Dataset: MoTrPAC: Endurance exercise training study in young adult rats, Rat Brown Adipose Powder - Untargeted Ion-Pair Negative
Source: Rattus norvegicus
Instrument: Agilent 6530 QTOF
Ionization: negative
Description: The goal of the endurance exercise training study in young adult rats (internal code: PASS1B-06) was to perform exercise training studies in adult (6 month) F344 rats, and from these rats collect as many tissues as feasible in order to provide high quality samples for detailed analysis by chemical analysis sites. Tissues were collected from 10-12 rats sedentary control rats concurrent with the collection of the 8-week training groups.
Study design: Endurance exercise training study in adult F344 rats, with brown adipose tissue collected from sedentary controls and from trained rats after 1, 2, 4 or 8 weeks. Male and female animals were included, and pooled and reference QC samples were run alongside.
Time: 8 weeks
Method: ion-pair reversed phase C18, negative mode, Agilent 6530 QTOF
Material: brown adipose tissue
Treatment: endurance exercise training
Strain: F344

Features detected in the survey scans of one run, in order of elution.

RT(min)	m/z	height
14.28	978.987	2.4e3
14.28	771.151	2.1e3
14.30	1120.996	3.5e3
14.30	1189.001	3.4e3
14.30	1062.000	3.3e3
14.30	1100.008	3.2e3
14.30	972.001	2.8e3
14.30	1008.991	2.8e3
14.30	910.971	2.7e3
14.30	1000.989	2.6e3
14.30	967.998	2.2e3
14.32	572.287	5.0e3
14.32	328.185	3.6e3
14.32	1108.990	3.5e3
14.32	1193.000	3.4e3
14.32	1196.016	3.4e3
14.32	1114.997	3.3e3
14.32	453.312	3.2e3
14.32	1070.004	3.2e3
14.32	1094.010	3.0e3
14.32	1136.024	3.0e3
14.32	100.930	2.9e3
14.32	1064.005	2.9e3
14.32	989.997	2.8e3
14.32	1081.998	2.7e3
14.32	998.992	2.6e3
14.32	796.180	2.6e3
14.32	1030.993	2.4e3
14.32	711.209	2.4e3
14.32	1051.099	2.4e3
14.32	966.126	2.2e3
14.33	266.201	4.8e3
14.33	295.144	4.2e3
14.33	527.293	3.5e3
14.33	1148.999	3.4e3
14.33	1160.012	3.4e3
14.33	1064.993	3.2e3
14.33	1144.011	3.1e3
14.33	1138.006	3.0e3
14.33	1046.001	2.8e3
14.33	1040.995	2.8e3
14.33	1018.991	2.6e3
14.35	1118.008	3.6e3
14.35	1086.004	3.3e3
14.35	1108.008	3.3e3
14.35	1080.004	3.3e3
14.35	1009.997	3.1e3
14.35	1132.012	3.1e3
14.35	1191.001	3.1e3
14.35	1140.010	3.0e3
14.35	965.997	2.9e3
14.35	1036.004	2.6e3
14.35	976.000	2.6e3
14.35	988.993	2.4e3
14.37	130.940	1.1e4
14.37	744.923	3.6e3
14.37	1088.006	3.2e3
14.37	1082.011	3.2e3
14.37	1050.004	3.1e3
14.37	1198.015	3.1e3
14.37	994.002	3.0e3
14.37	1102.008	2.9e3
14.37	1018.002	2.8e3
14.37	1012.000	2.8e3
14.37	586.306	2.4e3
14.37	573.289	2.4e3
14.37	927.991	2.3e3
14.37	972.231	2.2e3
14.37	498.282	2.1e3
14.38	538.277	9.5e3
14.38	350.111	8.5e3
14.38	560.258	5.6e3
14.38	520.059	4.4e3
14.38	1112.010	3.9e3
14.38	1090.006	3.6e3
14.38	605.032	3.6e3
14.38	1116.005	3.6e3
14.38	472.310	3.4e3
14.38	1142.009	3.4e3
14.38	1188.016	3.4e3
14.38	1120.005	3.4e3
14.38	730.203	3.1e3
14.38	859.963	3.0e3
14.38	307.147	2.9e3
14.38	1170.011	2.9e3
14.38	1060.002	2.9e3
14.38	1182.997	2.8e3
14.38	1182.015	2.7e3
14.38	269.202	2.7e3
14.38	1062.977	2.5e3
14.38	933.996	2.4e3
14.38	475.291	2.3e3
14.40	389.293	5.8e3
14.40	1061.904	3.7e3
14.40	494.308	3.4e3
14.40	1066.005	3.4e3
14.40	1040.003	3.3e3
14.40	1110.009	3.2e3
14.40	1092.006	3.2e3
14.40	1034.002	3.0e3
14.40	1078.004	3.0e3
14.40	1044.004	2.9e3
14.40	1052.007	2.9e3
14.40	568.299	2.8e3
14.40	977.988	2.6e3
14.40	1002.003	2.6e3
14.40	1008.001	2.5e3
14.40	973.998	2.5e3
14.40	951.998	2.3e3
14.40	774.984	2.2e3
14.40	958.000	2.2e3
14.42	440.142	5.8e3
14.42	309.141	4.8e3
14.42	563.339	4.0e3
14.42	494.271	4.0e3
14.42	1134.008	3.9e3
14.42	1098.009	3.5e3
14.42	1128.012	3.3e3
14.42	1192.015	3.1e3
14.42	1020.000	3.1e3
14.42	1154.007	3.0e3
14.42	1058.005	2.9e3
14.42	998.002	2.8e3
14.42	977.999	2.8e3
14.42	970.000	2.5e3
14.43	685.494	8.6e3
14.43	705.260	5.9e3
14.43	790.234	4.9e3
14.43	566.290	3.9e3
14.43	1106.007	3.4e3
14.43	1084.003	3.4e3
14.43	940.417	3.2e3
14.43	1016.000	3.2e3
14.43	1178.011	3.1e3
14.43	1126.008	3.1e3
14.43	875.206	3.1e3
14.43	1172.013	3.0e3
14.43	339.171	3.0e3
14.43	960.180	3.0e3
14.43	1026.001	3.0e3
14.43	1130.126	2.9e3
14.43	1005.998	2.9e3
14.43	1003.995	2.9e3
14.43	1092.989	2.7e3
14.43	397.123	2.7e3
14.43	981.989	2.7e3
14.43	995.994	2.7e3
14.43	963.997	2.6e3
14.43	300.142	2.4e3
14.45	520.269	7.5e3
14.45	948.239	3.8e3
14.45	1162.013	3.6e3
14.45	1148.011	3.5e3
14.45	1042.005	3.4e3
14.45	1154.016	3.0e3
14.45	648.313	2.9e3
14.45	945.999	2.4e3
14.45	801.962	2.3e3
14.45	959.999	2.1e3
14.47	891.965	8.4e3
14.47	503.364	7.9e3
14.47	617.271	5.8e3
14.47	872.195	5.5e3
14.47	787.219	5.5e3
14.47	1061.917	5.4e3
14.47	702.246	5.1e3
14.47	957.170	4.8e3
14.47	595.291	4.5e3
14.47	379.142	3.6e3
14.47	1168.011	3.5e3
14.47	1042.144	3.2e3
14.47	1127.116	3.0e3
14.47	365.221	3.0e3
14.47	1028.002	2.9e3
14.47	1032.994	2.8e3
14.47	542.253	2.5e3
14.47	962.000	2.4e3
14.47	360.136	2.1e3
14.48	806.988	1.2e4
14.48	976.944	7.3e3
14.48	1146.887	4.4e3
14.48	1130.007	3.7e3
14.48	1186.011	3.3e3
14.48	1104.008	3.2e3
14.48	964.332	2.4e3
14.48	955.993	2.3e3
14.50	794.923	5.1e3
14.50	316.910	4.3e3
14.50	929.991	2.4e3
14.50	484.263	2.4e3
14.52	472.322	4.8e3
14.52	1166.656	3.9e3
14.52	280.148	3.6e3
14.52	1082.000	2.6e3
14.53	1044.294	8.2e3
14.53	291.186	3.3e3
14.53	1066.275	2.7e3
14.53	999.994	2.2e3
14.55	498.326	1.2e4
14.55	501.302	6.9e3
